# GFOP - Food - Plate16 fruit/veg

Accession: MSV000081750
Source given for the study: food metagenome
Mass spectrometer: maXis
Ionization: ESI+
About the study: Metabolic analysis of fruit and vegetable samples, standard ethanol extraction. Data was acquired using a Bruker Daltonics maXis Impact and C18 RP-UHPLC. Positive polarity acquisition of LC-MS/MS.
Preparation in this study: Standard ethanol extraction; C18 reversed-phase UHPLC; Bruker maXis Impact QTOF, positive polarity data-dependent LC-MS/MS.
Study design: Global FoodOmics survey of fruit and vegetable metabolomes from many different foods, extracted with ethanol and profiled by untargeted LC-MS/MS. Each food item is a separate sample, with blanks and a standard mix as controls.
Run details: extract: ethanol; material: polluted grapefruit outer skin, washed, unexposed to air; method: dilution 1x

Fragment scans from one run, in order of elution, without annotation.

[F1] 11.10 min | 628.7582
peak_list <- data.frame(mz = c(628.757, 626.542, 389.257, 626.388, 380.242),
  intensity = c(1.00, 0.11, 0.07, 0.06, 0.05))

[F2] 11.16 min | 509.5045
peak_list <- data.frame(mz = c(282.280, 254.246, 255.250, 271.272, 283.284, 253.261, 507.332, 299.302, 226.218, 310.311, 492.556, 281.295, 507.500, 282.246, 507.583),
  intensity = c(1.00, 0.98, 0.33, 0.25, 0.24, 0.22, 0.21, 0.19, 0.17, 0.12, 0.10, 0.10, 0.09, 0.08, 0.08))

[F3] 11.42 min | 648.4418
peak_list <- data.frame(mz = c(648.438, 646.553, 645.536, 452.353, 389.250, 563.375, 505.335, 621.419, 371.244, 644.539, 380.250, 453.358, 496.340, 175.136, 458.306, 438.278, 564.376, 455.387, 447.295, 632.751),
  intensity = c(1.00, 0.44, 0.14, 0.06, 0.04, 0.04, 0.04, 0.03, 0.03, 0.03, 0.03, 0.03, 0.03, 0.03, 0.03, 0.02, 0.02, 0.02, 0.02, 0.02))

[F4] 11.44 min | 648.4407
peak_list <- data.frame(mz = c(648.439, 646.557, 645.543, 447.292, 505.334, 452.354, 496.333, 563.362, 351.227, 438.288, 117.090, 644.536, 342.218, 481.299, 621.423, 313.201, 380.242, 503.317),
  intensity = c(1.00, 0.56, 0.14, 0.09, 0.05, 0.05, 0.04, 0.04, 0.04, 0.04, 0.04, 0.04, 0.03, 0.03, 0.03, 0.03, 0.03, 0.03))

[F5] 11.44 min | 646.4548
peak_list <- data.frame(mz = c(644.544, 452.350, 447.290, 621.423, 505.329, 563.368, 643.550, 448.293, 454.366, 331.207, 467.315),
  intensity = c(1.00, 0.17, 0.14, 0.13, 0.12, 0.12, 0.11, 0.10, 0.10, 0.10, 0.09))

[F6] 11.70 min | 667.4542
peak_list <- data.frame(mz = c(667.453, 447.290, 505.339, 389.255, 409.271),
  intensity = c(1.00, 0.15, 0.08, 0.07, 0.06))

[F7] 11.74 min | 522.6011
peak_list <- data.frame(mz = c(522.597, 520.574, 381.332, 520.477),
  intensity = c(1.00, 0.12, 0.03, 0.03))

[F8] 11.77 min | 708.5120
peak_list <- data.frame(mz = c(607.391, 663.453, 551.328, 495.266, 664.458, 608.394, 552.331, 496.270, 439.201, 609.398, 665.460, 553.333),
  intensity = c(1.00, 0.91, 0.87, 0.55, 0.48, 0.45, 0.39, 0.19, 0.11, 0.10, 0.09, 0.07))

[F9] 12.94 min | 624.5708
peak_list <- data.frame(mz = c(622.028, 121.064, 623.030, 624.570, 138.090, 540.003),
  intensity = c(1.00, 0.23, 0.16, 0.14, 0.11, 0.09))

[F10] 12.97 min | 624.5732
peak_list <- data.frame(mz = c(622.029, 121.065, 623.029, 624.570, 540.004, 138.091, 558.016, 477.988),
  intensity = c(1.00, 0.23, 0.15, 0.15, 0.10, 0.09, 0.05, 0.04))

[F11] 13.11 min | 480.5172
peak_list <- data.frame(mz = c(480.518, 228.229, 256.263, 184.890, 216.928),
  intensity = c(1.00, 0.07, 0.04, 0.04, 0.04))
